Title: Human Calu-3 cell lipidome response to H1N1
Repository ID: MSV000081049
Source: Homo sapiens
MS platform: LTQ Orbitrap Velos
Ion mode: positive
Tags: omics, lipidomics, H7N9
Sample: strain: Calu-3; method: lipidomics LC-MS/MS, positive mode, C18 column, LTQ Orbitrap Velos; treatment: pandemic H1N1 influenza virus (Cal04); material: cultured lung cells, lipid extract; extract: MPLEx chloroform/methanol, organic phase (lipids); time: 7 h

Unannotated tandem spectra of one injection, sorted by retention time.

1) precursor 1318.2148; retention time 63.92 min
intense at m/z 670.6730, 918.7529, 1300.3575.
moderate at m/z 399.1670, 508.0493, 589.7971, 684.2522, 732.1320, 785.0333, 880.7421, 897.5205, 899.5635, 912.7994, 1039.7219, 1067.7014, 1130.2156, 1132.1823, 1201.6388, 1229.9901, 1277.9789, 1283.1396, 1301.0852.

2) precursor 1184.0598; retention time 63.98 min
intense at m/z 578.4191, 580.4178, 765.5332, 805.7057, 940.0538, 1045.8719, 1123.8729, 1140.7469, 1166.0753, 1172.6726.
moderate at m/z 524.2288, 554.3390, 662.4746, 775.5996, 831.8168, 859.5728, 963.6572, 1011.9329, 1054.1554, 1083.9758, 1096.2279, 1167.6456.

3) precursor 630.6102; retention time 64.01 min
intense at m/z 264.2646.
moderate at m/z 252.2650, 282.2749.

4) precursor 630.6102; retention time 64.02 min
intense at m/z 264.2842, 612.6785.
moderate at m/z 282.2816, 600.6846.

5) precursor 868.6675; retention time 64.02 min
intense at m/z 183.9944, 786.6332.
moderate at m/z 464.4630, 781.6995, 809.7706.
faint at m/z 207.9766, 306.0733, 490.4358, 606.3958, 661.6979, 825.5646.

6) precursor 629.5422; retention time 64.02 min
intense at m/z 629.5411.
moderate at m/z 271.2385, 341.3007.
faint at m/z 95.0844, 97.0999, 109.0999, 121.0997, 123.1153, 131.0840, 135.1151, 145.0992, 159.1145, 163.1460, 173.1302, 187.1456, 267.2650, 285.2174, 289.2489, 361.2696, 395.3110, 519.4865, 537.4955.

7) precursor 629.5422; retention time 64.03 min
intense at m/z 271.2106, 341.2743, 537.5697.
moderate at m/z 285.2157, 289.1998, 345.2488, 361.3865, 519.5291, 555.5038, 611.6569.
faint at m/z 267.2377, 341.9850, 395.2877, 453.5115, 509.6183, 573.6406.

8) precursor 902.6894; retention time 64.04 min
intense at m/z 183.9739, 761.6808.
moderate at m/z 592.5548, 719.6958, 842.5427, 843.7355, 884.8046, 885.4999.

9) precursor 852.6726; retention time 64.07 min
intense at m/z 183.9880.
moderate at m/z 711.7727, 793.6686.
faint at m/z 809.6826.

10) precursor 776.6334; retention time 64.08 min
intense at m/z 184.0019.
moderate at m/z 185.0110, 185.9839, 591.6118.
faint at m/z 652.6730.

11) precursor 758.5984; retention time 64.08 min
intense at m/z 184.0535, 364.2407, 392.2674, 420.3715, 740.6035.
moderate at m/z 266.2356, 281.0602, 339.3358, 355.1122, 367.3642, 395.4185, 429.0824, 446.3128, 503.0990, 699.4368.
faint at m/z 340.9309, 617.7219.

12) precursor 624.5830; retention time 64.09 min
intense at m/z 294.2729, 301.1730, 327.2687, 337.1636, 368.2935, 384.0222, 437.3532, 441.2924, 449.4505, 602.5809, 606.5989, 607.5900.
moderate at m/z 237.1855.

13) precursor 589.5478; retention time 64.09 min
intense at m/z 95.0844, 97.1000, 111.1154.
moderate at m/z 109.0998, 121.0995, 123.1152, 125.1307, 135.1149, 137.1306, 149.1304, 265.2493, 323.2899, 589.5468.
faint at m/z 93.0686, 107.0843, 151.1460, 163.1460, 247.2386, 307.2951.

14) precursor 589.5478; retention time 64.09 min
intense at m/z 289.2458, 307.2527.
moderate at m/z 135.0367, 137.0953, 149.0586, 163.0496, 177.1629, 191.2082, 205.1791, 207.2472, 219.1770, 265.2376, 321.3429, 335.3188, 515.6229, 571.6374.
faint at m/z 151.1439, 179.1487, 209.1564, 233.2318, 308.0912, 531.7474.

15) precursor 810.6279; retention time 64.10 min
intense at m/z 146.9797, 184.0706, 751.5517.
moderate at m/z 207.9951, 264.2646, 337.2692, 419.3461, 421.3625, 605.5825, 627.4985, 627.5765, 810.6258.
faint at m/z 95.0843, 97.1000, 339.2854, 392.2878, 474.3648.

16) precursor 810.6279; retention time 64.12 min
intense at m/z 630.7013, 648.6937, 751.6147.
moderate at m/z 632.8284, 792.7260.
faint at m/z 264.2574, 627.6672.

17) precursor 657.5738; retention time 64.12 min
intense at m/z 313.2484, 387.2846, 657.5703.
moderate at m/z 95.0844, 97.0999, 109.0998, 121.0996, 123.1153, 131.0838, 133.0994, 135.1150, 159.1146, 173.1300, 187.1455, 201.1608, 215.1764, 264.2648, 265.2683, 290.2805, 291.2835, 295.2379, 331.2589.

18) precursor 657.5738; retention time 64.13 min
intense at m/z 313.2444, 387.3286, 389.3111, 639.6570.
moderate at m/z 215.1396, 264.3212, 291.2924, 295.3162, 369.3927, 565.5707, 583.5723, 601.7133, 638.7614.
faint at m/z 201.1343, 229.1656, 265.2671, 297.1761, 331.3171, 371.3572, 375.3350, 391.3627, 417.3493.

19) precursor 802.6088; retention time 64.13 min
intense at m/z 183.9935, 661.7246.
moderate at m/z 185.0147, 185.9662, 759.5923, 784.5656.

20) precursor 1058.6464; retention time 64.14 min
intense at m/z 748.8602, 749.6392, 1002.8130, 1020.8917, 1022.6768, 1040.8702.
moderate at m/z 390.0703, 425.4714, 426.0886, 430.4028, 431.3748, 432.3698, 525.2979, 535.1671, 607.4184, 649.4138, 650.6439, 747.6815, 751.5015, 805.5890, 935.8346, 999.7451.

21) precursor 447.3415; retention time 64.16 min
intense at m/z 165.2010, 293.3679, 307.1340, 313.3860, 350.6839, 389.2685, 417.1068, 433.0591, 434.1609, 436.1055.

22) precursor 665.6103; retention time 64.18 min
intense at m/z 311.2347, 609.4366.
moderate at m/z 356.3477, 608.4481, 630.6229, 647.7004, 648.7321.
faint at m/z 553.4785, 610.3239, 638.1882, 657.0519.

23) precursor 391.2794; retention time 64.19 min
intense at m/z 149.0894, 261.1978, 279.1725, 294.3674.
moderate at m/z 167.0550, 299.2370, 373.3721, 374.2744.
faint at m/z 177.1774, 205.1837, 234.2797, 387.4630.

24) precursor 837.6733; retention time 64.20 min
intense at m/z 654.6066, 778.5979.
moderate at m/z 146.9797, 837.6838.
faint at m/z 184.0705.

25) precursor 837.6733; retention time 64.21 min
intense at m/z 778.6479.
moderate at m/z 654.6503.

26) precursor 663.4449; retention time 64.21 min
intense at m/z 495.2589, 551.3201.
moderate at m/z 95.0844, 97.1000, 109.0998, 439.1974, 607.3813.
faint at m/z 111.1153, 121.0996, 123.1155, 135.1149.

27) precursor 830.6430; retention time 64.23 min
intense at m/z 184.0011, 689.7233.
moderate at m/z 687.7174, 688.8596, 787.6857.
faint at m/z 645.6404.

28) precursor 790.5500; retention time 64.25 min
intense at m/z 184.1943, 666.6494.
moderate at m/z 499.1008, 506.2854, 550.3322, 591.8423, 605.7405, 644.7614, 649.3384, 731.8080, 778.2400.

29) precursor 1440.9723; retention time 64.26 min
intense at m/z 692.7279, 720.7283, 721.7765, 740.5415, 876.8566, 904.0680, 1044.1591, 1129.3157, 1299.7937, 1300.9897, 1382.2837, 1421.8615, 1423.0758.
moderate at m/z 715.5018, 754.7495, 770.8715, 790.4457, 803.5142, 820.6682, 902.6262, 1116.7773, 1298.6243.

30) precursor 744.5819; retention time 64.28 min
intense at m/z 184.0269, 684.4335.
moderate at m/z 504.5040, 603.6335, 685.5956, 726.6810, 727.5532.
faint at m/z 701.7574, 708.5376, 734.9988.

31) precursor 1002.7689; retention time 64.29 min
intense at m/z 660.8247, 984.8685.
moderate at m/z 389.9672, 519.5844, 546.4679, 572.6604, 574.7938, 607.6892, 644.6432, 695.6208, 839.6453, 888.7355, 915.0476, 917.2749, 942.6544, 943.3646, 961.8810, 967.7649, 984.2374, 985.8586, 993.7347.
faint at m/z 659.6323.

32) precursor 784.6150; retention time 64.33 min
intense at m/z 725.6656.
moderate at m/z 184.0301, 392.4089, 393.3666, 522.5345, 727.0674, 754.6846, 766.6758.
faint at m/z 292.2721, 448.2903, 579.5238, 672.6798, 742.3878, 752.8049, 782.9662.

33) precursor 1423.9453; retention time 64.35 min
intense at m/z 521.3629, 575.4911, 611.4596, 721.6836, 763.4264, 771.9320, 821.4962, 823.5659, 825.5204, 831.3727, 847.5300, 857.5133, 871.4008, 872.6207, 954.9603, 1221.8867, 1264.2747, 1285.9154, 1364.0735, 1392.4688, 1395.7874, 1406.2047.

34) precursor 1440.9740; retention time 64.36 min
intense at m/z 722.2747, 740.7830, 770.6447, 798.9060, 851.9161, 852.7745, 863.7247, 869.4834, 870.8972, 877.8445, 878.9150, 895.4930, 1069.4573, 1089.2715, 1236.0831, 1295.0536, 1331.0520, 1342.2194, 1381.4818, 1385.3042, 1424.1915, 1425.6991.

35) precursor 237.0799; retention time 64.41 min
intense at m/z 116.9666, 195.0334.
moderate at m/z 134.9769.

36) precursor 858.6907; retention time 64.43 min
intense at m/z 184.0498, 674.4451, 815.7620, 839.9421.
moderate at m/z 474.8950, 496.2914, 542.9105, 553.3752, 576.3673, 600.5751, 639.3628, 658.8998, 717.6797, 752.8411, 799.7701, 820.6272, 828.6147, 835.0264, 835.6323, 837.7725, 849.1372, 849.8429.

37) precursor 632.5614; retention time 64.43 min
intense at m/z 95.0844, 109.0998, 266.2806, 284.2910, 614.6144.
moderate at m/z 97.1000, 111.1155, 121.0996, 123.1153, 135.1150, 254.2811, 262.2493, 263.2527, 264.2544, 349.3418, 366.3680, 390.3680.
faint at m/z 93.0688, 107.0840, 137.1308, 149.1305, 281.2642.

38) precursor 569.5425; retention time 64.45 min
intense at m/z 429.4670, 441.1198, 457.2854, 550.5941, 551.3643, 554.8622, 567.7596.
moderate at m/z 513.3929.

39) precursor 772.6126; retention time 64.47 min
intense at m/z 184.0475, 713.6655.
moderate at m/z 185.2387, 504.4794, 507.0427, 521.3580, 712.6721, 754.8060, 755.9861.
faint at m/z 264.2614, 430.5193, 508.4491, 565.4395, 598.6780, 676.7104, 729.7031.

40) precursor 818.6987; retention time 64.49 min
intense at m/z 184.0708, 185.0744.
moderate at m/z 186.0751.
faint at m/z 124.9982.

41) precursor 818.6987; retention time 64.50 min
intense at m/z 184.0032, 185.0233, 759.6482, 800.9102.
moderate at m/z 186.0304, 633.6912.
faint at m/z 677.7319.

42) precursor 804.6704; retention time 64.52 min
intense at m/z 183.9870, 184.9929, 663.5935.
moderate at m/z 185.9767, 680.7773, 761.6543.
faint at m/z 745.6301, 786.8053.

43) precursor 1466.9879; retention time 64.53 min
intense at m/z 573.6795, 720.7119, 721.6257, 734.3933, 747.8783, 748.7455, 749.7067, 869.6050, 877.5643, 895.4915, 903.8231, 1449.5570, 1450.8264.
moderate at m/z 741.5088, 774.9075, 832.7399, 851.5823, 1022.7147, 1125.3903, 1174.9733, 1409.3491, 1412.2489.

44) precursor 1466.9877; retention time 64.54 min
intense at m/z 718.7583, 720.7240, 721.8183, 746.8198, 747.6232, 748.7317, 749.9717, 770.8608, 892.6884, 932.5492, 1140.3247, 1401.4595, 1407.6616.
moderate at m/z 578.8715, 733.7294, 736.6492, 761.7928, 788.9515, 836.7605, 891.5940, 1080.9023, 1406.8655.

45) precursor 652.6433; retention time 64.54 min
intense at m/z 285.2941, 634.6315.
moderate at m/z 266.2805, 267.2836, 284.2907, 286.2975, 616.6210, 652.6436.
faint at m/z 95.0843, 109.0996, 268.2872.

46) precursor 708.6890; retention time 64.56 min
intense at m/z 184.0705, 185.0740, 551.3206.
moderate at m/z 95.0845, 133.0839, 146.9795, 186.0753, 495.2628, 607.3839.
faint at m/z 91.9762, 97.0059, 173.0819, 224.2711, 233.1835, 264.2679, 268.7968, 360.8026, 375.2954, 425.2237, 448.7962, 581.3509, 586.2000.

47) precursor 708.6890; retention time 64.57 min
intense at m/z 581.5181, 582.3935, 585.7356, 616.7271, 682.6527, 690.9537, 691.6332.
moderate at m/z 184.0698, 265.1821, 309.3834, 339.1629, 352.8636, 446.3221, 470.4302, 580.4987, 601.6456, 610.5480, 611.6794, 648.5334, 663.5592, 667.4819, 679.7515.

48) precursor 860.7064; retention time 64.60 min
intense at m/z 474.4631, 801.6570, 802.6191, 842.7151.
moderate at m/z 184.0290, 387.2090, 403.2134, 500.6959, 502.6084, 591.4268, 620.0481, 655.5718, 675.7915, 678.7583, 715.6346, 719.9170, 737.5115, 803.5046, 804.5393, 805.2281, 843.7733, 851.1514.

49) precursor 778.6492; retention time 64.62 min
intense at m/z 184.0708, 654.6071.
moderate at m/z 146.9798, 185.0744, 186.0751.

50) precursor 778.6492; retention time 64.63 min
intense at m/z 183.9902, 654.6415.
moderate at m/z 185.0052.
faint at m/z 186.0337.

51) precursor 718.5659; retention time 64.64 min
intense at m/z 184.0004.
moderate at m/z 577.6422.
faint at m/z 699.7069, 700.5548.

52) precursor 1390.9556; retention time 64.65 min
intense at m/z 325.1554, 551.7731, 665.5652, 749.5620, 878.7780, 952.6703, 1007.3047, 1022.9779, 1042.7805, 1079.8889, 1309.4893, 1330.2681, 1344.9221, 1360.0702, 1368.0602, 1368.8914, 1372.2904, 1373.1207.
moderate at m/z 492.3825, 838.9257, 875.5415, 1273.0493.

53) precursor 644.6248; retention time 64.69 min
intense at m/z 264.2648, 278.2804.
moderate at m/z 252.2650, 266.2803, 282.2750, 296.2907.
faint at m/z 292.2956, 626.6147.

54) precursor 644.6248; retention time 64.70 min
intense at m/z 264.2514, 278.2541, 626.6931.
moderate at m/z 614.6759.

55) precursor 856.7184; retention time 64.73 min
intense at m/z 183.9651, 715.6614.
moderate at m/z 671.6262, 713.7537, 714.8064, 797.0785, 797.7561, 813.6851, 838.9608.
faint at m/z 716.5482, 798.6349, 838.2673.

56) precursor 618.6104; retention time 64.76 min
intense at m/z 252.2654, 264.2650.
moderate at m/z 282.2754.
faint at m/z 250.2497, 278.2806.

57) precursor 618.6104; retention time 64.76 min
intense at m/z 264.2459, 600.6250.
moderate at m/z 282.2263, 588.6473.
faint at m/z 252.2222, 278.2489, 354.3531.

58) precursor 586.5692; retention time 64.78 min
intense at m/z 147.0970, 370.0911, 516.3323, 528.5020, 530.3111, 541.6490, 543.4651, 551.7833, 558.4409, 569.7614.
moderate at m/z 161.0322, 371.4301, 474.3224, 479.0306, 561.1329.

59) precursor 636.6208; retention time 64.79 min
intense at m/z 618.6873, 636.6131.
moderate at m/z 283.3097, 578.5830, 601.5150, 619.5817.
faint at m/z 184.0371, 211.1901, 394.4140, 543.8259, 558.7361, 577.5730, 591.4395, 594.7305, 608.7405, 620.7087, 621.5413.

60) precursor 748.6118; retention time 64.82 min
intense at m/z 184.0368.
faint at m/z 433.0255, 506.5085, 702.9572, 732.0342.
